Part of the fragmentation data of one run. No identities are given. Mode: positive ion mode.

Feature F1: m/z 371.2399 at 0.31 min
98.059 5
112.088 5
118.086 88
119.092 5
120.089 4
125.069 15
136.047 4
140.067 42
166.095 4
166.134 6
174.014 5
176.063 8
184.977 9
188.068 8
194.021 6
194.129 21
195.073 4
195.114 100
196.116 10
197.127 5
200.042 8
210.048 8
217.064 4
251.102 5
254.161 92
255.164 10
256.164 7
257.099 12

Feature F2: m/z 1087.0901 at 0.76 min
120.080 7
166.086 37
555.188 8
592.711 7
641.074 8
649.168 10
888.738 7
922.006 100
923.014 17
925.000 5

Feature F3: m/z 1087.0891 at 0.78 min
120.078 14
166.086 16
167.089 7
210.056 7
527.257 7
754.225 5
922.008 100
922.201 7
922.329 5
922.609 9
923.007 22
924.010 9

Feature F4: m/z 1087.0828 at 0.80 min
120.086 5
166.085 19
227.084 6
748.864 6
752.912 5
908.282 7
922.007 100
922.151 5
923.011 33
924.010 7
944.025 4

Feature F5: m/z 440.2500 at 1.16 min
86.104 10
130.049 34
131.051 12
147.077 58
149.080 9
157.100 10
164.067 9
167.085 12
169.018 9
169.133 19
171.181 9
181.100 9
197.130 9
199.153 9
207.111 13
213.125 10
224.927 9
226.151 9
228.103 13
231.123 10
242.031 9
244.129 100
245.133 19
246.084 10
254.151 11
267.073 11
273.075 9
299.137 11

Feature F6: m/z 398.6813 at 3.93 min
85.032 18
129.105 17
132.101 20
136.077 17
157.062 17
171.079 17
174.059 18
186.118 17
195.111 22
197.132 19
211.149 28
245.109 18
255.111 18
271.124 18
275.125 27
276.122 17
284.131 25
286.122 18
310.149 18
317.136 31
326.143 100
327.153 28
333.820 20
340.138 30
341.149 21
349.148 44
354.137 21
398.682 67

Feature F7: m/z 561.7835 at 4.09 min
116.071 7
120.080 5
133.065 5
136.076 33
183.150 6
213.089 10
217.133 27
229.153 12
230.113 100
230.157 4
231.117 9
235.142 44
236.148 11
244.128 4
245.128 26
246.130 4
252.142 4
263.140 28
264.140 7
337.221 6
338.226 6
360.192 14
361.194 9
362.188 5
365.218 9
366.219 5
430.715 11
431.217 7

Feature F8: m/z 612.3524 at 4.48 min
118.070 15
148.059 15
169.135 14
185.129 17
186.123 16
192.071 14
199.069 15
199.112 15
199.144 18
213.091 15
225.161 20
229.150 40
229.240 15
230.115 43
231.128 17
235.147 14
253.163 15
259.157 19
282.163 17
287.150 100
288.158 18
440.246 19
447.731 15
544.778 16
549.279 17
566.951 18
594.317 16
609.356 17

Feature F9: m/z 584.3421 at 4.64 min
115.939 16
126.062 17
131.078 17
156.102 14
167.117 15
184.117 17
189.083 14
197.166 22
214.130 22
215.117 14
238.209 18
241.185 15
263.137 86
271.114 14
276.161 22
289.148 19
306.095 16
308.140 15
324.899 17
360.190 100
361.199 30
422.061 17
430.184 15
431.676 17
437.144 16
496.193 14
497.070 17
568.950 17

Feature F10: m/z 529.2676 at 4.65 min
84.971 6
127.085 11
130.066 19
153.070 7
189.146 7
209.104 6
222.940 6
227.118 79
228.122 14
229.122 6
229.157 21
255.113 100
256.118 25
275.145 7
283.110 29
285.113 6
295.032 7
314.143 7
314.978 6
335.264 6
348.132 6
356.043 6
370.222 7
372.213 6
435.127 7
457.896 7
516.098 6
516.220 7

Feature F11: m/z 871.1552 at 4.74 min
84.078 12
169.158 11
173.129 11
175.031 11
219.109 12
227.104 11
229.156 11
230.114 12
255.233 12
344.181 100
345.183 17
432.241 11
435.736 11
453.250 14
456.264 11
461.856 11
521.231 11
555.329 11
583.326 14
584.325 15
620.327 12
633.366 12
638.361 14
653.357 35
687.898 13
688.461 12
770.584 11
863.701 11

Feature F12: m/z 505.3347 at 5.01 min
88.884 13
131.008 12
167.021 11
175.031 14
187.104 14
214.870 12
227.079 11
236.167 20
247.042 14
248.893 12
253.961 15
270.080 12
314.101 13
334.133 15
349.000 14
352.933 13
374.195 13
374.953 12
391.196 12
413.253 12
413.876 13
414.733 15
416.748 16
437.519 13
447.185 17
452.244 14
482.259 12
505.336 100

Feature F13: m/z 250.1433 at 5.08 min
103.084 10
117.074 13
122.073 10
128.961 10
128.988 12
169.078 8
177.994 8
179.070 7
181.051 6
195.033 10
195.114 7
202.078 12
203.060 10
203.139 5
204.061 10
205.076 16
212.104 9
218.086 5
219.092 100
219.198 4
220.073 7
220.102 37
222.118 9
234.970 4
235.124 20
237.853 4

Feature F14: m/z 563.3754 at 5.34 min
97.030 10
135.032 9
140.065 10
148.031 10
149.012 21
153.129 10
158.909 11
158.929 9
165.037 11
167.022 11
175.034 12
212.099 12
221.103 12
227.028 10
235.035 10
238.117 12
250.199 10
261.985 12
283.969 13
296.137 10
305.143 9
329.170 10
413.076 10
451.177 9
486.201 11
542.295 11
561.328 9
563.376 100

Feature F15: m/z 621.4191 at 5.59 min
69.025 13
131.003 10
141.993 12
155.011 11
155.110 12
270.966 13
319.105 10
329.945 12
333.097 14
338.291 12
349.200 12
373.968 10
382.294 15
422.244 13
425.018 11
439.183 10
477.221 13
479.042 11
514.058 11
526.390 10
535.009 12
535.823 12
540.007 14
540.827 11
542.553 14
543.406 13
575.583 10
621.419 100

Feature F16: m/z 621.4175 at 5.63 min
112.993 18
131.004 22
166.972 12
181.228 10
191.106 12
215.146 18
229.147 11
294.094 11
335.238 12
344.964 14
363.194 15
366.155 10
369.835 15
396.031 12
402.230 11
407.827 14
409.314 11
413.273 12
414.235 10
414.498 11
425.092 13
425.977 10
428.500 12
445.941 10
489.114 12
532.813 11
535.496 11
621.422 100

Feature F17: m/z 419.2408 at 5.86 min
98.982 9
116.044 11
127.045 9
131.006 11
146.054 9
151.003 10
170.988 12
182.121 11
190.977 10
197.038 9
203.942 11
207.071 10
223.014 12
228.991 11
237.997 10
256.133 12
264.015 9
283.092 11
285.183 10
297.074 10
316.165 12
329.133 9
341.161 9
350.164 9
363.297 11
369.877 11
374.191 9
419.243 100

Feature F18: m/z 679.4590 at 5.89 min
86.097 12
117.093 8
166.052 8
172.990 9
207.108 8
217.148 10
264.128 9
277.180 10
280.133 8
305.118 9
345.984 9
350.979 8
357.150 8
369.266 9
384.950 8
404.098 10
429.678 7
443.916 8
501.249 9
503.097 11
517.083 9
537.122 11
541.221 8
581.503 8
593.758 11
606.859 8
659.659 11
679.459 100

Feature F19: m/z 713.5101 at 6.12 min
282.280 17
283.283 3
297.288 4
299.306 100
300.309 17

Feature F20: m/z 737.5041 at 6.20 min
86.100 6
95.083 6
137.112 5
157.137 5
204.010 7
207.111 5
306.282 9
307.283 6
321.286 6
323.306 39
324.307 10
324.361 5
325.322 10
344.165 5
361.114 5
436.737 5
437.126 5
437.195 100
438.203 33
464.222 6
478.386 6
514.131 5
606.781 6
611.020 5
615.233 7
620.887 5
724.174 6
737.503 66

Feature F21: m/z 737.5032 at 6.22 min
99.077 6
138.989 5
151.004 10
176.037 6
212.136 5
232.085 5
270.813 5
273.101 5
296.157 5
306.277 5
320.178 5
323.305 34
324.136 5
324.309 13
325.307 5
358.199 5
392.226 6
418.230 5
418.743 6
437.195 100
437.310 5
438.195 20
438.256 8
439.198 13
475.212 5
539.322 7
577.417 5
737.504 54

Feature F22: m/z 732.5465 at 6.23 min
117.089 6
119.085 8
129.101 6
131.001 6
135.004 6
233.176 7
268.176 6
272.162 6
273.104 6
275.042 6
291.211 6
308.834 6
313.321 8
317.708 6
320.232 5
323.303 8
408.325 6
437.194 100
438.197 28
440.818 6
468.743 5
479.303 8
480.322 6
591.548 6
592.562 8
599.434 7
624.080 6
641.039 6

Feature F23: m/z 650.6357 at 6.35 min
117.057 4
164.934 6
180.891 4
241.104 4
266.246 4
282.059 5
292.093 4
302.934 5
308.294 28
309.300 15
310.302 5
323.305 7
325.178 5
325.322 100
326.325 46
327.326 11
380.229 4
385.882 6
396.850 5
418.836 6
421.101 5
457.182 4
469.014 5
496.086 5
500.328 4
513.045 5
535.023 4
568.002 4

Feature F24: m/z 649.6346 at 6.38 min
131.001 8
136.077 7
175.107 7
197.127 6
223.195 6
257.834 6
260.070 8
298.168 8
307.278 6
308.295 36
309.317 8
314.273 9
321.190 8
322.174 7
324.085 6
324.300 7
325.321 100
326.322 38
337.104 7
340.980 7
359.020 6
398.225 8
414.239 6
426.289 8
437.188 6
446.201 8
500.301 7
543.016 8

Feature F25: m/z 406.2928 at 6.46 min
53.077 7
93.053 6
114.929 5
122.061 21
123.066 7
134.058 5
135.115 5
136.078 7
173.048 7
175.036 6
177.057 5
178.119 7
192.139 100
193.087 6
193.144 14
197.152 5
205.090 6
226.869 5
233.173 6
262.087 5
278.170 8
283.119 6
287.097 9
289.135 5
300.187 7
302.954 6
377.254 6
381.040 5

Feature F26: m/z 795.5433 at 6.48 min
117.092 12
134.962 8
149.012 7
177.114 8
178.907 10
244.083 7
259.846 7
293.215 7
308.290 8
379.168 7
400.180 7
445.022 7
455.233 8
456.918 9
458.211 8
462.079 7
478.799 12
481.290 8
485.276 8
528.034 7
535.005 7
608.128 7
617.241 7
622.061 9
630.169 10
639.008 7
706.078 7
795.544 100

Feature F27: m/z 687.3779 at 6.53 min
193.015 2
252.143 2
317.140 13
317.300 2
318.149 4
323.116 2
335.153 25
336.159 7
353.162 15
354.171 5
354.204 2
355.168 2
361.435 2
409.101 3
409.189 100
410.192 38
411.190 8
412.187 3
413.178 4
539.266 2
595.328 4
597.341 3

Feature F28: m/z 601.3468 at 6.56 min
109.109 15
151.013 11
228.979 24
230.980 10
246.987 13
252.117 11
263.044 10
264.106 15
279.116 10
295.230 10
303.332 12
320.200 24
321.122 10
321.174 10
322.207 13
323.160 100
323.213 10
324.168 12
324.920 11
335.147 12
342.222 10
351.135 10
409.189 15
443.154 10
471.225 10
479.229 10
510.104 11
540.301 10

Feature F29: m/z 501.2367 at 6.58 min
133.100 10
136.073 12
145.003 11
149.012 10
158.078 12
177.159 12
223.039 11
226.106 12
253.989 10
282.066 13
299.216 10
301.338 12
310.058 13
317.140 37
318.146 28
335.153 100
336.157 23
338.149 11
339.679 12
341.160 11
343.013 12
347.972 11
353.165 91
353.215 18
354.165 15
409.189 94
410.194 21
412.251 11

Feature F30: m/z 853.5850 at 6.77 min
117.091 8
148.035 8
167.029 9
187.033 8
205.013 8
228.978 8
230.120 9
304.979 9
313.132 12
327.341 9
328.351 10
343.126 8
349.263 9
372.144 12
375.075 8
379.287 8
403.674 8
425.141 8
427.264 8
500.281 9
525.191 10
565.493 9
613.251 8
693.969 9
747.374 10
849.614 8
850.640 8
853.586 100

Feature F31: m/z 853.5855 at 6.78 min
117.093 7
164.977 6
195.006 7
248.084 6
274.960 7
274.993 7
280.299 6
328.350 6
331.145 7
339.843 6
388.675 7
410.191 6
413.127 7
431.121 6
445.760 6
463.205 6
478.220 6
499.274 7
499.363 9
526.214 6
574.277 8
577.264 6
579.620 6
651.022 7
741.024 7
786.976 8
851.659 6
853.586 100

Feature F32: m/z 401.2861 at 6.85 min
136.077 6
153.126 11
164.931 8
179.975 8
185.007 9
193.086 9
195.117 11
212.139 7
229.827 11
250.976 12
251.073 6
273.055 8
282.163 9
287.140 8
296.302 16
302.211 7
322.302 8
325.163 8
333.039 8
334.903 5
337.275 8
351.235 8
373.329 5
374.179 4
392.179 10
401.285 100

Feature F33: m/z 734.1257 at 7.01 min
120.085 17
218.151 22
231.103 12
232.112 14
264.022 15
311.211 12
317.166 13
344.164 16
353.348 15
367.367 22
368.373 14
378.255 14
407.312 15
407.336 12
487.314 12
525.241 26
526.220 21
586.403 12
591.536 57
592.526 38
604.778 12
616.042 13
689.340 14
695.359 100
696.271 15
696.368 34
697.367 16
734.131 16

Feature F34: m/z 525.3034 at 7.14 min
154.137 5
166.095 5
169.047 6
171.931 5
183.102 21
184.102 9
187.062 5
211.128 11
215.036 6
219.133 11
225.169 6
243.081 7
254.871 6
269.146 6
293.178 5
310.164 5
317.148 6
329.156 20
330.165 20
341.285 6
357.189 18
359.220 5
379.244 51
380.247 15
437.182 6
459.169 5
508.386 7
525.303 100

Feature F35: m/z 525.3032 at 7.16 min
85.034 9
93.856 8
131.001 7
169.046 12
170.041 8
175.012 7
183.099 49
184.099 21
187.061 17
188.062 7
200.074 7
211.130 21
212.096 8
231.059 7
233.082 7
247.130 7
249.112 7
268.270 11
295.230 7
306.074 8
311.067 8
329.158 28
331.178 7
357.184 7
379.244 51
380.254 10
465.864 7
525.304 100

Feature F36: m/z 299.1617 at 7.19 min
90.976 9
95.093 14
97.059 14
120.039 11
135.045 10
136.932 7
148.086 8
159.069 100
160.073 30
168.080 7
169.083 9
170.062 6
170.093 13
172.076 62
173.084 16
184.075 31
185.085 21
186.090 15
186.226 8
198.092 9
202.024 7
205.079 13
215.117 6
228.134 12
245.227 8
257.171 10
280.120 7
297.129 6

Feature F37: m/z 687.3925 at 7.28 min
86.095 9
101.061 8
163.055 8
209.113 6
211.130 6
229.144 7
260.911 6
281.222 7
285.012 7
286.874 7
315.106 35
326.172 7
349.152 6
368.003 6
388.100 7
394.233 7
395.276 22
396.276 12
436.164 6
467.285 7
503.242 10
504.307 8
515.511 6
541.343 12
541.412 7
577.536 7
684.311 6
687.391 100

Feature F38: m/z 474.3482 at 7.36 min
108.084 72
111.045 58
117.091 100
118.098 55
157.132 59
185.159 46
220.099 55
220.950 49
223.094 57
228.158 83
250.111 59
260.112 45
263.038 45
267.174 58
279.063 48
286.935 57
298.227 54
309.237 60
315.074 48
346.054 47
372.236 80
380.241 47
386.254 58
390.202 50
405.935 51
418.296 51
437.248 57
471.256 58

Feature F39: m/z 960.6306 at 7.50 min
455.299 100
456.301 30
457.304 5
527.319 33
528.323 11
529.325 2

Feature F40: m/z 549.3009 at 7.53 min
104.988 23
116.082 11
119.009 13
145.049 14
148.086 12
183.174 11
197.155 13
213.119 13
213.162 12
215.105 11
227.186 13
233.113 12
233.149 15
236.897 13
242.288 11
279.106 12
296.256 11
298.159 15
320.147 11
358.177 14
379.170 100
380.171 57
403.248 12
436.185 13
495.320 11
519.730 13
529.447 15
549.304 26

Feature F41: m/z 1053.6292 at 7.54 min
129.053 7
255.118 6
262.139 5
272.076 7
379.164 9
387.199 6
391.152 6
392.175 7
431.229 5
521.740 6
527.314 6
527.417 6
544.194 6
545.291 7
545.368 9
546.301 8
547.036 6
548.278 6
549.300 100
549.361 9
550.302 55
550.366 6
551.311 13
552.442 5
555.301 6
561.285 5
561.341 6
1048.648 6

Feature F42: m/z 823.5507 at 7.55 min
113.935 10
153.128 10
171.149 8
181.161 11
199.171 9
211.133 9
221.103 9
228.194 11
258.105 11
303.973 10
319.224 11
357.195 9
379.168 8
381.275 17
422.955 8
453.275 10
455.299 14
457.296 14
514.297 9
515.213 9
527.321 100
527.618 9
528.321 35
529.326 11
641.351 10
790.198 10
806.007 8
821.524 12

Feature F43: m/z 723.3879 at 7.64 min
109.105 13
155.078 14
213.119 10
217.137 14
233.118 12
242.195 11
261.113 11
311.109 16
313.280 12
325.235 10
333.188 13
361.027 10
393.196 13
428.246 10
448.248 12
524.076 10
525.226 100
526.233 25
532.259 11
553.255 28
564.402 11
578.157 16
578.532 17
579.533 13
582.966 10
617.464 10
719.996 10
723.386 71

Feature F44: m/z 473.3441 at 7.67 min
131.017 8
132.104 7
147.118 6
151.121 7
167.070 6
177.092 8
177.159 7
193.048 6
204.954 8
213.069 6
216.133 7
246.081 7
262.142 6
268.163 6
279.977 8
307.195 8
329.184 6
334.834 6
357.211 7
362.163 8
363.187 7
363.372 6
371.113 6
416.222 7
417.316 6
427.941 6
429.753 6
473.342 100

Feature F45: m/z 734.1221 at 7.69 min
86.095 14
109.080 21
129.117 15
147.113 17
165.110 17
176.956 20
203.139 14
216.066 13
237.255 15
251.241 15
316.165 14
344.162 27
345.170 13
379.226 14
389.115 14
404.006 17
406.315 14
442.250 12
510.270 15
555.226 12
563.514 13
589.285 13
590.294 14
591.531 100
591.614 14
592.539 42
594.538 13
732.538 13

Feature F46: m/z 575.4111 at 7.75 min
84.081 13
135.122 8
146.078 11
160.099 10
163.106 11
175.075 11
176.068 14
218.939 10
292.229 10
294.224 8
307.916 9
352.959 10
353.146 13
379.171 19
387.231 10
390.225 9
405.188 15
406.199 8
407.205 11
453.183 11
461.289 10
491.347 9
497.309 9
516.296 8
518.281 12
529.826 9
573.355 10
575.411 100

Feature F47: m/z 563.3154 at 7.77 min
104.991 10
115.078 6
142.983 7
149.019 6
211.115 6
215.101 9
218.072 7
219.104 7
233.110 6
242.289 6
288.201 7
299.278 6
306.112 6
310.325 6
334.158 8
351.262 6
366.152 6
367.225 6
379.167 100
379.228 8
380.172 14
393.183 45
394.191 11
417.231 7
419.317 6
515.317 6
561.331 17
563.322 13

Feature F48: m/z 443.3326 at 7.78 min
148.127 9
153.131 9
165.088 23
175.075 12
181.081 9
181.120 15
186.058 7
194.116 7
194.144 8
196.051 8
198.004 11
202.904 9
205.082 9
212.096 11
225.888 7
247.093 9
263.115 9
270.179 16
282.187 8
283.273 6
300.263 8
300.914 9
330.932 12
340.320 8
369.797 9
380.396 12
440.288 8
443.334 100

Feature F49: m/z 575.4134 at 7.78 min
104.994 10
118.104 10
150.135 18
186.129 10
199.091 10
200.995 12
215.127 14
235.111 10
242.288 10
254.142 11
279.153 11
294.091 12
297.244 10
319.966 11
339.888 11
343.190 11
356.137 12
365.217 10
379.163 37
379.214 10
393.310 13
401.266 18
428.283 11
461.233 10
513.330 11
520.801 11
525.206 13
575.417 100

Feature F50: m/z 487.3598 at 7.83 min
142.083 6
171.135 5
175.091 6
184.076 7
185.105 5
201.085 4
207.068 6
222.047 7
227.087 5
233.896 7
242.288 6
247.102 4
247.133 5
283.242 5
285.153 3
301.279 4
330.180 6
339.005 4
347.394 8
353.362 4
361.113 6
380.450 5
386.277 3
391.353 7
431.749 4
435.201 3
484.838 3
487.361 100

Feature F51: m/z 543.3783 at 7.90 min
115.071 23
117.090 48
123.117 22
157.102 15
159.135 13
175.136 21
176.137 20
179.176 17
189.149 13
215.148 22
233.176 18
294.167 25
295.121 15
312.178 25
313.201 15
328.315 15
340.321 36
341.325 41
357.191 27
371.205 17
389.251 39
395.275 26
396.274 22
447.291 13
540.432 14
541.334 100
541.406 31
541.421 19

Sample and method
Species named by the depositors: Homo sapiens
MS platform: maXis
Preparation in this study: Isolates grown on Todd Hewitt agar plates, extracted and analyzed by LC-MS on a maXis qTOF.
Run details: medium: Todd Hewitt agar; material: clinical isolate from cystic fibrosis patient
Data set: CF Strains Todd Hewitt Agar
Repository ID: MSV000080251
